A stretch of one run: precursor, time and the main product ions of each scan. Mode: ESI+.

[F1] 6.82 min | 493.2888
top, > 60 % | 184.0745
mid, 5–25 % | 98.9859, 104.1099, 116.0695, 125.0021, 155.0142, 258.1156
low, ≤ 5 % | 105.1132, 173.1318, 184.0052

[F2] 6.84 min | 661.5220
top, > 60 % | 279.2318
mid, 5–25 % | 81.0759, 123.1226, 131.0871, 261.2204, 280.2408, 297.2407, 329.2000, 357.2763, 393.2607

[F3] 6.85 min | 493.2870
top, > 60 % | 184.0746
high, 25–60 % | 155.0126
mid, 5–25 % | 104.1121, 135.1203, 165.0931, 185.1370, 203.1766, 289.0556, 329.1987
low, ≤ 5 % | 190.9532

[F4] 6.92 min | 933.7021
top, > 60 % | 635.4542
high, 25–60 % | 337.2033, 355.2141, 636.4568
mid, 5–25 % | 338.2064, 351.1806, 356.2159, 637.4609
low, ≤ 5 % | 339.1856, 352.1864

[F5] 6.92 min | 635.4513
top, > 60 % | 355.2145
high, 25–60 % | 337.2022
mid, 5–25 % | 338.2053, 356.2174
low, ≤ 5 % | 335.2207, 339.1989, 341.1943, 351.1812, 357.2152, 635.4467

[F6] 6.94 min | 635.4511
top, > 60 % | 355.2133
high, 25–60 % | 337.2043
mid, 5–25 % | 338.2054, 356.2179, 357.2232
low, ≤ 5 % | 125.0991, 352.1771, 375.6724, 409.1731, 536.2377

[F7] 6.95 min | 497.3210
top, > 60 % | 497.3191
high, 25–60 % | 184.0725
mid, 5–25 % | 86.1021, 104.1104, 125.0037, 185.0762
low, ≤ 5 % | 98.9911, 109.1062, 205.1151, 495.2935

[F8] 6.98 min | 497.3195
top, > 60 % | 497.3185
high, 25–60 % | 184.0745
mid, 5–25 % | 104.1086
low, ≤ 5 % | 86.1018, 185.0760, 195.0118, 228.9721, 333.2374, 413.2061, 495.2975

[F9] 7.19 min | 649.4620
top, > 60 % | 649.4651
mid, 5–25 % | 119.0878, 123.0321, 217.1015, 295.1668, 334.8768, 335.2185, 411.1872, 528.2610, 647.3385

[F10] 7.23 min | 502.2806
top, > 60 % | 451.2728
high, 25–60 % | 415.2506, 433.2599
mid, 5–25 % | 194.9997, 397.2441, 416.2537, 434.2686, 435.2616, 452.2744, 453.2769

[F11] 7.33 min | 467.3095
top, > 60 % | 467.3112
high, 25–60 % | 317.2442
mid, 5–25 % | 465.2937
low, ≤ 5 % | 114.0985, 126.0682, 155.0080, 194.1293, 279.1246, 373.2170, 407.2811

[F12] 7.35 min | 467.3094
top, > 60 % | 467.3116
high, 25–60 % | 317.2437
mid, 5–25 % | 98.9875, 294.3145, 295.3202, 318.2484
low, ≤ 5 % | 155.0092, 165.0487, 193.1187, 335.1862

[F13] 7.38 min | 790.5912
top, > 60 % | 467.3088
mid, 5–25 % | 346.2699, 466.2916, 468.3136
low, ≤ 5 % | 183.1451, 306.2760, 347.2708, 467.1592, 469.3111, 593.5301

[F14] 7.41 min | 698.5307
top, > 60 % | 346.2700
mid, 5–25 % | 347.2719, 375.2468
low, ≤ 5 % | 335.2567, 345.2321, 347.2185, 348.2794, 349.2366, 376.2536, 377.2565

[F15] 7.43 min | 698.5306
top, > 60 % | 346.2691
high, 25–60 % | 375.2476
mid, 5–25 % | 345.2405, 347.2148, 347.2738
low, ≤ 5 % | 348.2272, 348.2722, 349.2281, 376.2535, 695.4260

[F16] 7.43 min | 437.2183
top, > 60 % | 317.1776, 335.1876
high, 25–60 % | 336.1947
mid, 5–25 % | 95.0916, 144.1022, 174.9973, 189.0068, 318.1703, 339.2083, 353.1985

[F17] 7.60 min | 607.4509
top, > 60 % | 337.2333, 607.4517
mid, 5–25 % | 293.2069, 338.2318
low, ≤ 5 % | 149.0968, 277.1374, 280.9539, 340.2563, 341.2177, 605.4243

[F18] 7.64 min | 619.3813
top, > 60 % | 540.0001
high, 25–60 % | 165.0925, 183.0909, 371.2017, 391.1969, 434.9579, 444.3575, 477.9950
mid, 5–25 % | 238.1702, 437.1966

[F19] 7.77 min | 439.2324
top, > 60 % | 337.2027
mid, 5–25 % | 149.0132, 319.1932, 337.1672, 338.2053, 355.2124
low, ≤ 5 % | 105.0727, 135.1211, 147.1175, 320.1925

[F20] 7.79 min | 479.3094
top, > 60 % | 479.3102
mid, 5–25 % | 187.0400, 316.2364, 326.1876, 327.1910, 328.1944, 395.2526, 396.2564
low, ≤ 5 % | 177.0845, 211.0964

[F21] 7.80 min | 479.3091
top, > 60 % | 479.3109
mid, 5–25 % | 187.0368, 213.1608, 306.2809, 327.1978, 328.2013, 395.2494, 396.2393
low, ≤ 5 % | 121.1008, 337.1945

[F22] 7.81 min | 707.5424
top, > 60 % | 279.2308
high, 25–60 % | 297.2441, 357.2744
mid, 5–25 % | 89.0676, 161.1315, 261.2202, 280.2290, 281.2372, 333.2604, 377.2615

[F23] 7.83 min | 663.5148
top, > 60 % | 377.2626
mid, 5–25 % | 309.2376, 378.2676, 379.2673
low, ≤ 5 % | 243.0224, 307.1373, 310.2350, 311.1428, 379.2195, 387.2196

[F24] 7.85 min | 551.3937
top, > 60 % | 374.2548
high, 25–60 % | 337.2020, 374.7586
mid, 5–25 % | 197.1217, 263.2398, 319.1928, 337.2726, 355.2164, 375.2563, 393.2281

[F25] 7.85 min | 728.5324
top, > 60 % | 377.2635
mid, 5–25 % | 374.2559, 378.2674
low, ≤ 5 % | 374.7578, 375.2601

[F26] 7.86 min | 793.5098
top, > 60 % | 337.2019, 393.2287
high, 25–60 % | 439.2329
mid, 5–25 % | 319.1935, 338.2046, 355.2144, 394.2331, 440.2374
low, ≤ 5 % | 377.2618, 395.2466

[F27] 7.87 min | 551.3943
top, > 60 % | 337.2008, 374.2555
high, 25–60 % | 197.1184, 263.2348, 338.2025, 374.7590, 393.2278
mid, 5–25 % | 206.1232, 337.2707, 375.2576

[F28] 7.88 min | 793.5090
top, > 60 % | 337.2014, 393.2275
high, 25–60 % | 338.2071, 394.2359, 439.2334
mid, 5–25 % | 319.1945, 339.2154, 355.2138, 377.2649, 440.2367

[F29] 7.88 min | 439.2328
top, > 60 % | 337.2023
high, 25–60 % | 319.1924
mid, 5–25 % | 320.2003, 338.2030, 339.2021, 355.2071, 356.2249
low, ≤ 5 % | 233.1535, 299.1488, 335.1760

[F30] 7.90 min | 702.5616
top, > 60 % | 348.2832
high, 25–60 % | 377.2618
mid, 5–25 % | 349.2851, 378.2679
low, ≤ 5 % | 177.1168, 346.2689, 347.1875, 348.2197, 350.2918, 379.2668

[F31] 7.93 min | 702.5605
top, > 60 % | 348.2851
high, 25–60 % | 349.2879, 377.2664
mid, 5–25 % | 346.2713, 378.2672
low, ≤ 5 % | 147.1007, 147.1185, 317.1774, 347.2755, 379.2725

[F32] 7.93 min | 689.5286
top, > 60 % | 377.2636
high, 25–60 % | 335.1830, 335.2528, 378.2648
mid, 5–25 % | 131.0710, 281.0920, 317.1712, 323.1910, 333.1343, 336.1596

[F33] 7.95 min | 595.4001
top, > 60 % | 317.1767, 335.1870
mid, 5–25 % | 318.1785, 336.1911
low, ≤ 5 % | 95.0866, 237.1093, 301.1972, 319.1742, 337.1921, 358.2044

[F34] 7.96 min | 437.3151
top, > 60 % | 317.1750, 335.1867
mid, 5–25 % | 95.0895, 109.1051, 121.1046, 123.1193, 135.1188, 137.1348, 318.1833, 336.1896

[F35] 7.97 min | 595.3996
top, > 60 % | 317.1751, 335.1869
mid, 5–25 % | 318.1799, 336.1898
low, ≤ 5 % | 179.0653, 199.1396, 301.2032, 319.2508, 337.2001, 462.2630

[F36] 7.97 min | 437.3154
top, > 60 % | 317.1762, 335.1889
mid, 5–25 % | 163.0712, 259.0931, 279.2284, 318.1780, 336.1918, 337.1945, 337.2216, 340.3179

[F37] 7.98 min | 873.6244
top, > 60 % | 317.1748, 335.1875
mid, 5–25 % | 318.1835, 336.1907, 337.1800, 358.2030, 471.3316
low, ≤ 5 % | 133.0933, 318.3839, 425.2173

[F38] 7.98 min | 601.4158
top, > 60 % | 323.1949
mid, 5–25 % | 148.0076, 158.1117, 265.0426, 323.1529, 324.1967, 335.1933, 339.1877
low, ≤ 5 % | 317.1740, 451.2444

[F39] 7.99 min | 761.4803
top, > 60 % | 761.4805
mid, 5–25 % | 177.1124, 377.2688, 664.4328
low, ≤ 5 % | 89.0653, 184.0693, 245.1278, 266.2126, 317.1787, 718.5027

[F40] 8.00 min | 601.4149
top, > 60 % | 323.1935
mid, 5–25 % | 79.0616, 95.0797, 98.9898, 209.0672, 219.0601, 221.1675, 265.0495, 324.1972, 335.1892

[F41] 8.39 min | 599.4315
top, > 60 % | 337.2027
mid, 5–25 % | 319.1939, 338.2070, 355.2122
low, ≤ 5 % | 206.0621, 320.1959, 321.0825, 325.2119, 337.1500, 597.3149

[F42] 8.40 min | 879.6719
top, > 60 % | 337.2034
mid, 5–25 % | 319.1919, 338.2065, 355.2158
low, ≤ 5 % | 320.1943, 339.2088, 360.2186, 521.3199, 599.4313, 600.4423

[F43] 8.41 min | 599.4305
top, > 60 % | 337.2025
mid, 5–25 % | 319.1928, 338.2069, 355.2156
low, ≤ 5 % | 89.0291, 157.1027, 319.1166, 320.1916, 337.1384, 361.2166

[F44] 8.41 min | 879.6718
top, > 60 % | 337.2033
mid, 5–25 % | 319.1928, 338.2078, 355.2131, 599.4329
low, ≤ 5 % | 133.0887, 147.1041, 320.1943, 339.2115, 356.2159

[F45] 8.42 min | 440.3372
top, > 60 % | 337.2034
high, 25–60 % | 338.2112
mid, 5–25 % | 133.1089, 136.1267, 151.1166, 205.1370, 319.1927, 339.2139, 355.2176, 437.2148

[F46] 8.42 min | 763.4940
top, > 60 % | 763.4933
mid, 5–25 % | 101.0626, 103.0783, 117.0997, 133.0876, 145.1214, 177.1150, 199.0912, 209.1235, 325.2173

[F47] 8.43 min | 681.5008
top, > 60 % | 325.2086
high, 25–60 % | 326.2126
mid, 5–25 % | 191.1298, 205.1476, 209.0817, 327.2300, 447.2413, 679.4635
low, ≤ 5 % | 249.1779, 413.2357

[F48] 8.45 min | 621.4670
top, > 60 % | 621.4675
high, 25–60 % | 337.2313
mid, 5–25 % | 307.2213, 338.2360, 476.0120, 540.0053
low, ≤ 5 % | 109.0705, 133.0883, 339.1599, 363.1680

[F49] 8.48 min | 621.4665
top, > 60 % | 621.4674
high, 25–60 % | 337.2324
mid, 5–25 % | 307.2227, 338.2386
low, ≤ 5 % | 339.2372, 393.9787, 477.9841, 540.0023, 558.0187, 619.4688

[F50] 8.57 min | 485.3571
top, > 60 % | 485.3571
mid, 5–25 % | 81.0737, 197.0853, 263.0440, 319.1135
low, ≤ 5 % | 123.0452, 133.1063, 162.0224, 177.1689, 337.1964

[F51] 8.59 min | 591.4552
top, > 60 % | 591.4545
high, 25–60 % | 293.2079, 321.2361
mid, 5–25 % | 294.2150, 322.2403
low, ≤ 5 % | 109.1058, 123.0879, 240.9220, 296.1933, 357.2525

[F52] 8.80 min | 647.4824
top, > 60 % | 337.2327
mid, 5–25 % | 333.2346, 338.2337, 647.4816
low, ≤ 5 % | 103.0802, 183.0958, 334.2457, 367.2381, 557.4434, 645.4846

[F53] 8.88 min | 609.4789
top, > 60 % | 327.2258
mid, 5–25 % | 325.2090, 328.2290
low, ≤ 5 % | 179.1040, 189.1275, 189.1682, 283.2646, 321.1355, 341.2025, 607.4345

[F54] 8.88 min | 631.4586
top, > 60 % | 327.2244
mid, 5–25 % | 325.2127, 328.2291, 629.4282
low, ≤ 5 % | 209.0801, 211.0971, 326.2148, 333.2044, 351.1927, 631.4523

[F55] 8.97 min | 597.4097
top, > 60 % | 327.2272, 597.4138
high, 25–60 % | 325.2052
mid, 5–25 % | 133.0917, 193.0827, 279.2285, 318.2164, 463.2025, 595.3362, 595.5468

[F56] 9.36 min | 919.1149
top, > 60 % | 133.0911, 147.1036, 177.1146
high, 25–60 % | 159.1049, 190.1476, 220.1519, 235.1570, 499.8508, 812.7014, 863.6860

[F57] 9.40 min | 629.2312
top, > 60 % | 331.1014
high, 25–60 % | 332.1056, 343.1023
mid, 5–25 % | 221.1462, 268.1903, 309.1149, 343.2162, 445.1595, 463.3060, 572.4447

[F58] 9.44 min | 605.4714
top, > 60 % | 605.4705
high, 25–60 % | 307.2203
mid, 5–25 % | 184.8916, 308.2183, 309.1174, 321.2397, 322.2359
low, ≤ 5 % | 189.0930, 277.1241, 323.2428

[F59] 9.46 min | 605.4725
top, > 60 % | 605.4723
high, 25–60 % | 307.2221, 321.2364
mid, 5–25 % | 308.2237, 309.1194
low, ≤ 5 % | 200.9534, 277.1262, 322.2427, 323.2459, 342.8102

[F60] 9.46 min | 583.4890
top, > 60 % | 299.1375
high, 25–60 % | 300.1407
mid, 5–25 % | 111.1203, 147.1175, 151.1132, 179.1404, 217.1967, 235.2013, 240.9151, 301.1401

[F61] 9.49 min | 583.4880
top, > 60 % | 299.1373
high, 25–60 % | 235.2045
mid, 5–25 % | 95.0903, 119.0908, 269.0862, 271.1421, 300.1432, 330.8875, 336.8969, 370.8799

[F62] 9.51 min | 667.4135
top, > 60 % | 599.4274
high, 25–60 % | 600.4259
mid, 5–25 % | 177.1123, 193.0814, 226.9536, 271.1549, 311.2904, 601.4343, 621.4051, 622.4162

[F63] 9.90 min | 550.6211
top, > 60 % | 550.6234
high, 25–60 % | 142.9401
mid, 5–25 % | 94.0799, 240.9106, 262.8917, 290.1389, 298.3447, 304.8506, 438.1832, 449.2607

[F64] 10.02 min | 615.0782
top, > 60 % | 613.4789
mid, 5–25 % | 135.0062, 195.0984, 251.1244, 320.2301, 343.2203, 595.4664, 611.4586, 612.4657, 615.0836

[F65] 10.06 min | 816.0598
top, > 60 % | 816.0596
high, 25–60 % | 133.0901, 244.1603
mid, 5–25 % | 143.1088, 145.1257, 147.1038, 157.1029, 175.1333, 213.1111, 474.9350

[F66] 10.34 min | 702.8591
top, > 60 % | 226.9521
mid, 5–25 % | 87.0508, 133.0949, 158.9632, 227.9437, 325.1921, 362.9176, 389.2539, 443.3052, 637.4736

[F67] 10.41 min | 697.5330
top, > 60 % | 697.5373
mid, 5–25 % | 133.0903, 216.9124, 226.9516, 234.1476, 237.1705, 273.1848, 381.1835, 425.2080, 503.3333

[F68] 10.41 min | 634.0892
top, > 60 % | 226.9500
high, 25–60 % | 362.9215
mid, 5–25 % | 132.9935, 269.9916, 294.9445, 323.1518, 345.2533, 409.2154, 430.9099, 631.4619

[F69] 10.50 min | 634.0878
top, > 60 % | 226.9490
mid, 5–25 % | 158.9655, 160.0360, 227.9521, 294.9405, 319.1857, 362.9261, 367.2133, 631.4934, 632.5577

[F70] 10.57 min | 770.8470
top, > 60 % | 226.9507
high, 25–60 % | 362.9232, 430.9118
mid, 5–25 % | 186.1298, 217.0445, 294.9327, 409.1955, 456.8277, 463.2664, 739.4766

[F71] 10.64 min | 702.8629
top, > 60 % | 226.9512
high, 25–60 % | 362.9253, 430.9110
mid, 5–25 % | 90.9808, 152.0980, 233.1704, 294.9385, 297.9943, 363.9305, 498.8931

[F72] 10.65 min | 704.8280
top, > 60 % | 226.9506, 362.9227, 430.9108
mid, 5–25 % | 157.1233, 158.9674, 234.1874, 285.1686, 294.9387, 447.2881, 498.8968

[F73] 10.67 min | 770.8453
top, > 60 % | 226.9516, 362.9254
mid, 5–25 % | 158.9652, 205.1506, 270.9776, 294.9369, 361.1224, 381.2257, 430.9159, 496.2650

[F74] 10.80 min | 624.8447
top, > 60 % | 226.9512, 622.0311
high, 25–60 % | 216.9222, 332.2296
mid, 5–25 % | 90.9821, 135.0045, 199.0612, 279.1517, 333.2312, 420.8619

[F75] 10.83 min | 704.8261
top, > 60 % | 226.9509, 362.9235
high, 25–60 % | 430.9105
mid, 5–25 % | 158.9657, 191.1317, 227.9513, 294.9384, 310.7015, 498.9004, 663.4630

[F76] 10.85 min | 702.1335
top, > 60 % | 226.9537
high, 25–60 % | 294.9437, 362.9245, 430.9137
mid, 5–25 % | 205.1344, 227.1213, 270.9778, 363.9374, 389.2470, 431.9014

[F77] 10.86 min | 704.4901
top, > 60 % | 226.9512
high, 25–60 % | 362.9247, 430.9050
mid, 5–25 % | 294.9411, 298.9736, 363.9326, 432.9478, 432.9893, 498.8983, 635.4656

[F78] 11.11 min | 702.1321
top, > 60 % | 226.9489
high, 25–60 % | 294.9327, 362.9236, 430.9058
mid, 5–25 % | 135.0069, 158.9644, 227.9552, 261.1371, 296.9477, 363.9203

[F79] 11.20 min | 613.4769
top, > 60 % | 613.4814
mid, 5–25 % | 135.0053, 158.9707, 270.9753
low, ≤ 5 % | 179.0705, 189.0546, 195.1021, 212.0986, 226.9526, 362.8243

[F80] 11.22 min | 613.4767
top, > 60 % | 613.4800
mid, 5–25 % | 135.0058, 270.9781
low, ≤ 5 % | 134.0267, 175.0382, 226.9555, 283.2691, 295.1600, 299.1623, 335.1960

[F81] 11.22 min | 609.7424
top, > 60 % | 200.9573, 226.9543, 270.9773
high, 25–60 % | 336.9356
mid, 5–25 % | 135.0054, 175.1345, 245.2361, 246.0430, 257.1924, 607.3109

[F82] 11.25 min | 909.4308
top, > 60 % | 226.9517
high, 25–60 % | 430.9112
mid, 5–25 % | 158.9678, 209.0779, 251.1222, 294.9372, 295.1174, 362.9239, 498.8983, 637.4786

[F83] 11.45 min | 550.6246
top, > 60 % | 550.6258
mid, 5–25 % | 158.9668, 226.9542, 249.1731, 299.3604, 345.0867
low, ≤ 5 % | 162.9983, 281.1006, 314.9985, 348.9693

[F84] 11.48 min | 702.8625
top, > 60 % | 226.9523
high, 25–60 % | 362.9232
mid, 5–25 % | 158.9660, 177.1183, 294.9388, 430.9204
low, ≤ 5 % | 104.9969, 181.0804, 258.0234, 298.0316

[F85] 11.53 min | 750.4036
top, > 60 % | 709.3788
high, 25–60 % | 270.9802, 710.3813, 711.3771
mid, 5–25 % | 200.9549, 226.9516, 291.2199, 341.0095, 685.4176, 712.3711

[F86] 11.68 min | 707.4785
top, > 60 % | 639.4944
high, 25–60 % | 640.4985
mid, 5–25 % | 226.9528, 641.4993
low, ≤ 5 % | 158.9623, 325.2056, 362.9172, 663.4611, 705.4405, 707.4728

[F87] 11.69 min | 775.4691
top, > 60 % | 639.4888
high, 25–60 % | 226.9533, 640.4956
mid, 5–25 % | 90.9824, 213.1139, 297.9894, 354.9860, 537.2186, 641.4905, 709.5242

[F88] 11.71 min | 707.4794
top, > 60 % | 639.4914
high, 25–60 % | 640.4949
mid, 5–25 % | 162.0555, 179.0677, 226.9550, 641.5012
low, ≤ 5 % | 162.9964, 227.9450, 290.0618, 298.9727

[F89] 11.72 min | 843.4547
top, > 60 % | 158.9641, 226.9504
mid, 5–25 % | 90.9812, 195.1008, 227.9521, 270.9780, 296.9959, 362.9240, 438.2985, 461.2595

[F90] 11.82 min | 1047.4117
top, > 60 % | 226.9510, 362.9235
high, 25–60 % | 294.9339, 430.9105
mid, 5–25 % | 185.0494, 228.9488, 293.1669, 298.9652, 333.1683, 384.1713

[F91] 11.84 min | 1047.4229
top, > 60 % | 226.9507
high, 25–60 % | 362.9223
mid, 5–25 % | 294.9396, 363.9271, 430.9097
low, ≤ 5 % | 123.0412, 209.0722, 294.9679, 502.3783, 706.3145

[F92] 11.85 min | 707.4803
top, > 60 % | 639.4909
high, 25–60 % | 640.4973
mid, 5–25 % | 337.2717, 359.2523, 641.5010
low, ≤ 5 % | 226.9428, 303.2239, 338.2764, 360.2578, 639.4033

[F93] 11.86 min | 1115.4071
top, > 60 % | 226.9503, 430.9080
high, 25–60 % | 362.9240
mid, 5–25 % | 227.9545, 294.9408, 364.9300, 495.2765, 498.8933, 821.0986, 952.8903

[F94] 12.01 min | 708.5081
top, > 60 % | 551.3268, 607.3849, 663.4496
high, 25–60 % | 495.2616, 552.3301, 608.3897, 639.5033, 664.4530
mid, 5–25 % | 496.2697, 553.3306

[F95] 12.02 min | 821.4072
top, > 60 % | 685.4332
high, 25–60 % | 686.4337
mid, 5–25 % | 133.0818, 158.9636, 226.9500, 685.3494, 687.4501
low, ≤ 5 % | 343.1998, 362.9323, 429.1237

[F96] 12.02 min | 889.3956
top, > 60 % | 226.9496
high, 25–60 % | 158.9657
mid, 5–25 % | 90.0696, 90.9825, 159.9595, 190.0250, 308.8999, 323.1528, 338.1646, 685.4219

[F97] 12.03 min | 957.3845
top, > 60 % | 226.9520, 295.1504
mid, 5–25 % | 158.9653, 195.0974, 293.1379, 293.1711, 294.9389, 296.1560, 685.4343, 686.4469

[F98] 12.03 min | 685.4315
top, > 60 % | 685.4326

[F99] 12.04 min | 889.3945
top, > 60 % | 226.9508
high, 25–60 % | 158.9667
mid, 5–25 % | 133.0892, 135.0076, 222.0842, 223.0989, 227.0570, 229.1425, 337.1592, 685.4316

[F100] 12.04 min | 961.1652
top, > 60 % | 295.1491
high, 25–60 % | 226.9522, 294.9389
mid, 5–25 % | 293.1366, 296.1547, 297.1103, 297.1588, 301.0691, 353.1881, 686.4309

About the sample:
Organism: Mus musculus
Mass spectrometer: maXis 4G
Study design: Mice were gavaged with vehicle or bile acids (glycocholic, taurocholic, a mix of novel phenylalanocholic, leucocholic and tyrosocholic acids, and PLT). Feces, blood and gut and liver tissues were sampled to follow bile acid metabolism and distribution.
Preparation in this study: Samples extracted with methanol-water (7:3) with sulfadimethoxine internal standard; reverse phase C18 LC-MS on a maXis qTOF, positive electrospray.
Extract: methanol-water (7:3)
Time: time point 3
Material: feces
Treatment: phenylalanocholic, leucocholic and tyrosocholic acid gavage
Title: Bile acids gavage experiment
Tags: bile acids, mice
